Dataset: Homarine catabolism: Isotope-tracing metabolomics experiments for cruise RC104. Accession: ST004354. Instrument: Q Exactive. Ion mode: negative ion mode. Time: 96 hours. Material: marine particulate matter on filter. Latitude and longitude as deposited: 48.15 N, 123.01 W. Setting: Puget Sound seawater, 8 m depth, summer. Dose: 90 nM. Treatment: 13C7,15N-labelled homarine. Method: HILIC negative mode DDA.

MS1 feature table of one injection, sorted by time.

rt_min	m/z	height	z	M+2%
13.12	150.9583	4.3e4	-	-
13.12	84.0190	1.9e4	-	-
13.12	140.0453	1.8e4	-	-
13.12	138.0297	1.7e4	-	-
13.12	192.9751	1.7e4	-	-
13.12	98.0346	1.6e4	-	-
13.12	212.0254	1.6e4	-	-
13.12	212.1226	1.4e4	-	-
13.18	136.8619	1.7e4	-	-
13.18	61.0041	1.4e4	-	-
13.21	191.9747	5.6e4	-	-
13.21	146.0165	2.0e4	-	-
13.21	276.9881	1.5e4	-	-
13.23	421.0750	5.9e4	-	-
13.25	273.1566	3.7e4	-	-
13.25	90.9322	1.5e4	-	-
13.27	158.9553	1.6e4	-	-
13.29	61.1149	7.7e4	-	-
13.29	141.0002	6.8e4	-	-
13.29	160.9532	1.5e4	-	-
13.31	301.1627	4.0e4	-	-
13.31	212.2362	2.2e4	-	-
13.33	61.0167	6.7e4	-	-
13.33	125.8990	2.7e4	-	-
13.35	61.9980	2.1e4	-	-
13.38	211.2787	3.8e4	-	-
13.38	61.0257	1.6e4	-	-
13.38	61.0021	1.6e4	-	-
13.40	92.9586	9.2e4	-	-
13.40	96.9760	4.3e4	-	-
13.44	333.0589	1.0e5	1	-
13.44	259.1408	7.5e4	-	-
13.44	347.0395	2.2e4	-	-
13.44	322.0443	1.6e4	-	-
13.44	241.9228	1.5e4	-	-
13.46	157.0000	1.5e4	-	-
13.48	103.0023	1.0e5	-	-
13.48	165.0183	9.4e4	-	-
13.48	158.0072	6.1e4	-	-
13.48	229.0113	3.1e4	-	-
13.48	157.9968	1.5e4	-	-
13.50	150.9583	4.6e4	-	-
13.50	175.0239	1.9e4	-	-
13.52	115.0024	6.8e4	-	-
13.52	144.9743	2.3e4	-	-
13.54	140.0106	7.3e4	-	-
13.54	117.0908	1.5e4	-	-
13.54	157.0105	1.5e4	-	-
13.57	142.9620	1.9e4	-	-
13.57	255.9227	1.8e4	-	-
13.57	124.0156	1.7e4	-	-
13.59	193.9723	2.6e4	-	-
13.59	61.0021	1.5e4	-	-
13.59	192.9751	1.4e4	-	-
13.61	503.1613	2.5e4	-	-
13.61	258.9438	1.9e4	-	-
13.63	61.0137	1.9e4	-	-
13.63	136.9782	1.7e4	-	-
13.63	192.9752	1.3e4	-	-
13.66	174.9734	2.4e4	-	-
13.68	179.0551	3.2e4	-	-
13.69	61.0174	3.7e4	-	-
13.69	98.0346	2.0e4	-	-
13.69	271.9003	1.6e4	-	-
13.72	141.0002	6.8e4	-	-
13.72	288.9577	1.7e4	-	-
13.73	111.0550	6.0e4	-	-
13.73	159.0665	5.5e4	-	-
13.73	144.0556	3.9e4	-	-
13.73	94.0285	2.7e4	-	-
13.73	202.0726	2.2e4	-	-
13.73	133.0395	2.2e4	-	-
13.73	84.0190	1.7e4	-	-
13.73	69.0081	1.5e4	-	-
13.73	216.0883	1.3e4	-	-
13.75	130.0398	8.1e4	-	-
13.75	134.0164	2.4e4	-	-
13.75	263.9114	2.3e4	-	-
13.75	99.0074	1.8e4	-	-
13.75	250.9217	1.6e4	-	-
13.78	102.9874	1.7e4	-	-
13.78	61.0204	1.4e4	-	-
13.80	283.6359	3.2e4	-	-
13.80	124.0156	2.4e4	-	-
13.80	138.9132	1.8e4	-	-
13.80	230.9541	1.7e4	-	-
13.82	61.1149	8.5e4	-	-
13.82	135.0287	7.7e4	-	-
13.82	565.0472	3.1e4	-	-
13.82	254.9124	1.7e4	-	-
13.82	138.0185	1.6e4	-	-
13.84	289.0327	2.5e4	-	-
13.84	190.9178	2.5e4	-	-
13.84	300.9236	2.4e4	-	-
13.86	61.0166	9.1e4	-	-
13.86	212.2363	2.9e4	-	-
13.86	141.9652	2.3e4	-	-
13.86	230.9667	2.1e4	-	-
13.86	207.0139	1.9e4	-	-
13.86	142.9161	1.4e4	-	-
13.88	261.9127	1.5e4	-	-
13.88	116.9582	1.5e4	-	-
13.90	256.9463	3.9e4	-	-
13.90	235.1208	1.8e4	-	-
13.90	264.9106	1.7e4	-	-
13.90	257.9470	1.5e4	-	-
13.90	118.0034	1.5e4	-	-
13.90	110.0234	1.4e4	-	-
13.92	134.0347	1.1e5	-	-
13.92	131.0351	9.5e4	-	-
13.92	163.0615	8.2e4	-	-
13.92	121.0507	7.9e4	-	-
13.92	171.0666	7.5e4	-	-
13.92	192.9716	7.2e4	-	-
13.92	118.0398	7.0e4	-	-
13.92	157.0509	6.8e4	-	-
13.92	107.0238	6.5e4	-	-
13.92	156.9421	5.5e4	-	-
13.92	90.0084	4.8e4	-	-
13.92	186.0776	4.7e4	-	-
13.92	188.9535	3.7e4	-	-
13.92	96.0553	3.6e4	-	-
13.92	116.0241	3.4e4	-	-
13.92	198.0779	2.9e4	-	-
13.92	134.0711	2.9e4	-	-
13.92	173.0824	2.6e4	-	-
13.92	146.0348	2.5e4	-	-
13.92	152.0454	2.5e4	-	-
13.92	166.0612	2.2e4	-	-
13.92	120.0190	2.2e4	-	-
13.92	161.0452	2.1e4	-	-
13.92	164.0455	2.1e4	-	-
13.92	119.0602	2.1e4	-	-
13.92	216.0882	1.9e4	-	-
13.92	174.0662	1.8e4	-	-
13.92	133.0589	1.8e4	-	-
13.92	190.0725	1.7e4	-	-
13.92	89.0131	1.7e4	-	-
13.92	228.0882	1.7e4	-	-
13.92	184.0620	1.7e4	-	-
13.92	161.0822	1.7e4	-	-
13.92	95.0601	1.6e4	-	-
13.92	194.9692	1.6e4	-	-
13.92	165.0771	1.6e4	-	-
13.92	158.0461	1.6e4	-	-
13.92	146.0542	1.5e4	-	-
13.92	147.0301	1.4e4	-	-
13.94	207.9523	3.0e4	-	-
13.94	180.9571	2.3e4	-	-
13.94	255.9227	1.6e4	-	-
13.94	274.9216	1.4e4	-	-
13.99	124.0504	5.6e4	-	-
13.99	93.0081	5.3e4	-	-
13.99	108.0190	4.8e4	-	-
13.99	66.0084	3.7e4	-	-
13.99	65.9972	3.0e4	-	-
13.99	139.0501	2.9e4	-	-
13.99	212.1325	2.8e4	-	-
13.99	127.0500	1.9e4	-	-
13.99	135.0664	1.9e4	-	-
13.99	108.0383	1.8e4	-	-
13.99	138.0297	1.8e4	-	-
13.99	104.0241	1.6e4	-	-
13.99	117.0193	1.4e4	-	-
14.01	94.9917	4.1e4	-	-
14.01	222.9292	3.1e4	-	-
14.01	109.0758	2.0e4	-	-
14.01	136.8618	1.5e4	-	-
14.03	191.9747	6.4e4	1	-
14.03	150.0298	2.3e4	-	-
14.03	214.9330	2.1e4	-	-
14.03	76.9967	2.0e4	-	-
14.03	157.0108	1.6e4	-	-
14.05	86.0234	5.3e4	-	-
14.05	211.2790	4.6e4	-	-
14.05	149.0457	3.2e4	-	-
14.05	241.0114	2.6e4	-	-
14.05	316.9011	2.3e4	-	-
14.05	123.0187	2.1e4	-	-
14.07	61.0168	1.1e5	-	-
14.07	131.0351	6.3e4	-	-
14.07	174.9401	4.4e4	-	-
14.07	137.0344	3.2e4	-	-
14.07	212.2364	3.1e4	-	-
14.09	160.0618	1.5e4	-	-
14.09	199.9376	1.3e4	-	-
14.11	100.9843	8.6e4	-	-
14.11	61.1149	6.7e4	-	-
14.11	198.9553	3.1e4	-	-
14.13	94.9629	4.7e4	-	-
14.13	125.0344	4.2e4	-	-
14.13	173.9766	2.2e4	-	-
14.13	149.0081	1.8e4	-	-
14.13	161.0459	1.8e4	-	-
14.13	228.0694	1.6e4	-	-
14.13	84.0441	1.5e4	-	-
14.13	340.9158	1.4e4	-	-
14.13	264.9103	1.4e4	-	-
14.13	201.0772	1.4e4	-	-
14.13	183.0667	1.4e4	-	-
14.13	256.9215	1.3e4	-	-
14.16	100.0390	2.6e4	-	-
14.16	241.9226	1.8e4	-	-
14.18	248.9649	2.2e4	-	-
14.20	172.9759	6.4e4	-	-
14.20	61.1146	4.4e4	-	-
14.20	149.9615	4.4e4	-	-
14.20	173.0459	2.2e4	-	-
14.20	274.9444	1.8e4	-	-
14.20	211.0664	1.7e4	-	-
14.20	264.9427	1.6e4	-	-
14.20	143.9144	1.5e4	-	-
14.22	212.0544	7.8e4	-	-
14.22	208.9491	3.8e4	-	-
14.22	61.9980	2.6e4	-	-
14.22	164.9384	2.3e4	-	-
14.22	362.0503	1.7e4	-	-
14.24	61.0166	7.5e4	-	-
14.24	134.9853	1.4e4	-	-
14.26	272.9239	3.0e4	1	-
14.26	144.9743	2.3e4	-	-
14.26	250.9626	1.6e4	-	-
14.26	138.0185	1.5e4	-	-
14.28	61.1148	7.7e4	-	-
14.31	171.1381	1.7e4	-	-
14.31	338.0661	1.6e4	-	-
14.33	215.0821	1.7e4	-	-
14.35	61.0168	5.7e4	-	-
14.35	176.9316	4.5e4	-	-
14.35	252.9208	4.3e4	-	-
14.35	665.2140	2.9e4	-	-
14.35	577.1977	1.7e4	-	-
14.37	210.9073	5.3e4	-	-
14.37	157.1223	3.9e4	-	-
14.37	210.0589	3.7e4	-	-
14.39	175.0615	3.9e4	-	-
14.41	226.0538	7.8e4	-	-
14.86	256.8765	7.6e4	-	-
14.88	283.2640	9.0e4	-	-
14.88	215.0091	8.5e4	-	-
14.91	115.0752	1.0e5	-	-
14.91	158.0072	8.3e4	-	-
14.93	336.8334	6.7e4	-	-
14.94	108.0190	8.1e4	-	-
14.96	76.9687	7.9e4	-	-
14.96	97.0480	7.9e4	-	-
14.96	61.0363	7.8e4	-	-
14.96	194.2257	5.8e4	-	-
14.98	110.0347	1.1e5	-	-
14.98	95.0238	8.3e4	-	-
14.98	138.0661	6.9e4	-	-
14.98	175.0617	6.5e4	-	-
14.98	212.0172	4.9e4	-	-
14.98	434.8006	4.6e4	-	-
14.98	87.0438	4.0e4	-	-
14.99	130.0399	1.1e5	-	-
14.99	159.0664	1.0e5	-	-
14.99	133.0508	9.7e4	-	-
14.99	124.0504	8.9e4	-	-
14.99	176.9967	8.0e4	-	-
14.99	171.0667	7.1e4	-	-
14.99	157.0510	6.9e4	-	-
14.99	147.0665	6.7e4	-	-
14.99	146.0713	3.9e4	-	-
15.01	63.9994	6.4e4	-	-
15.01	61.0027	5.3e4	-	-
15.03	141.0003	7.1e4	-	-
15.04	91.0207	6.9e4	-	-
15.04	272.8541	5.6e4	-	-
15.04	89.0231	4.2e4	-	-
15.06	95.9788	5.2e4	-	-
15.06	211.9115	5.0e4	-	-
15.06	134.9598	2.5e4	-	-
15.07	121.0282	4.4e4	-	-
15.07	212.1316	4.1e4	-	-
15.07	125.8984	2.5e4	-	-
15.07	336.8460	2.2e4	-	-
15.10	210.9073	5.7e4	-	-
15.10	157.1223	4.1e4	-	-
15.10	171.0054	3.1e4	-	-
15.10	132.8667	3.0e4	-	-
15.10	532.7680	2.9e4	-	-
15.10	146.0965	1.7e4	-	-
15.12	102.0547	3.2e4	-	-
15.16	117.0181	3.7e4	-	-
15.16	108.9362	3.0e4	-	-
15.16	96.9100	2.9e4	-	-
15.16	436.7977	2.2e4	-	-
15.16	143.9778	1.7e4	-	-
15.16	212.1230	1.4e4	-	-
15.17	218.8938	2.5e4	-	-
15.17	184.0066	1.7e4	-	-
15.20	66.0085	3.8e4	-	-
15.20	88.0027	2.4e4	-	-
15.20	295.8387	2.0e4	-	-
15.20	392.7911	1.5e4	-	-
15.22	134.8637	1.9e4	-	-
15.22	215.9930	1.8e4	-	-
15.22	274.8873	1.4e4	-	-
15.24	376.8132	1.5e4	-	-
15.30	356.8240	1.5e4	-	-
15.32	79.9560	2.6e4	-	-
15.32	211.9118	2.4e4	-	-
15.32	118.0034	1.5e4	-	-
15.32	102.9874	1.3e4	-	-
15.35	131.0351	4.4e4	-	-
15.37	132.0290	1.6e4	-	-
15.37	160.9532	1.4e4	-	-
15.39	61.1149	8.6e4	-	-
15.39	293.1757	1.8e4	-	-
15.39	156.0557	1.7e4	-	-
15.39	114.9004	1.4e4	-	-
15.41	145.0509	1.0e5	-	-
15.41	131.0351	6.0e4	-	-
15.41	94.9917	4.8e4	-	-
15.41	177.0772	3.2e4	-	-
15.41	90.0084	3.2e4	-	-
15.41	140.0454	2.3e4	-	-
15.41	202.0726	2.2e4	-	-
15.41	94.0033	2.0e4	-	-
15.41	190.0725	1.6e4	-	-
15.41	104.0241	1.6e4	-	-
15.41	137.0457	1.5e4	-	-
15.41	120.0191	1.5e4	-	-
15.43	252.9208	5.3e4	-	-
15.43	196.9275	3.6e4	-	-
15.43	96.0554	3.3e4	-	-
15.43	108.0554	2.6e4	-	-
15.43	216.9089	2.1e4	-	-
15.43	125.8990	2.1e4	-	-
15.43	98.0346	1.9e4	-	-
15.43	135.0297	1.5e4	-	-
15.45	176.9317	6.0e4	-	-
15.45	121.0281	2.9e4	-	-
15.45	296.8689	1.9e4	-	-
15.45	284.2674	1.9e4	-	-
15.45	61.0364	1.5e4	-	-
15.47	145.0508	1.1e5	-	-
15.47	133.0589	1.8e4	-	-
15.47	165.0772	1.5e4	-	-
15.47	211.7863	1.3e4	-	-
15.49	146.0447	4.5e4	-	-
15.49	96.9761	3.8e4	-	-
15.49	71.0125	1.7e4	-	-
15.54	268.8984	3.5e4	-	-
15.54	138.9132	2.0e4	-	-
15.56	61.0167	4.2e4	-	-
15.56	121.0282	2.7e4	-	-
15.60	194.9298	1.1e5	-	-
15.60	253.9215	2.3e4	-	-
15.62	61.0167	6.2e4	-	-
15.62	131.0351	5.9e4	-	-
15.66	96.9760	3.7e4	-	-
15.68	137.9396	6.3e4	-	-
15.68	61.0201	1.3e4	-	-
15.70	212.0174	3.7e4	-	-
15.70	356.8239	1.4e4	-	-
15.73	108.0189	4.0e4	-	-
15.73	128.9668	3.1e4	-	-
15.73	165.0771	1.7e4	-	-
15.73	192.9092	1.7e4	-	-
15.73	216.0883	1.6e4	-	-
15.75	61.0160	3.2e4	-	-
15.75	199.1695	1.6e4	-	-
15.77	137.9397	6.2e4	-	-
15.77	61.0168	4.5e4	-	-
15.79	131.0351	9.8e4	-	-
15.79	61.1149	6.3e4	-	-
15.79	171.0666	5.8e4	-	-
15.79	150.9583	3.4e4	-	-
15.79	198.0778	2.6e4	-	-
15.79	89.0131	2.3e4	-	-
15.79	117.0194	2.0e4	-	-
15.79	94.0033	1.9e4	-	-
15.79	120.0190	1.7e4	-	-
15.79	104.0241	1.7e4	-	-
15.79	132.0191	1.6e4	-	-
15.79	212.1227	1.6e4	-	-
15.79	200.0933	1.5e4	-	-
15.85	117.0908	1.7e4	-	-
15.88	143.9145	4.4e4	-	-
15.90	61.1149	8.1e4	-	-
15.90	211.2785	4.5e4	-	-
15.90	61.0166	4.5e4	-	-
15.90	212.8744	4.1e4	-	-
15.90	121.0282	2.8e4	-	-
15.92	61.9981	3.0e4	-	-
15.94	160.0618	1.7e4	-	-
15.94	230.9668	1.4e4	-	-
15.94	96.9835	1.4e4	-	-
15.96	99.0186	4.9e4	-	-
15.98	69.0081	2.3e4	-	-
16.00	66.0084	3.5e4	-	-
16.00	134.8934	1.4e4	-	-
16.00	178.0612	1.4e4	-	-
16.02	206.1623	1.7e4	-	-
16.04	61.0168	1.1e5	-	-
16.04	61.0007	1.0e5	-	-
16.04	75.0074	6.6e4	-	-
16.04	211.9114	3.7e4	-	-
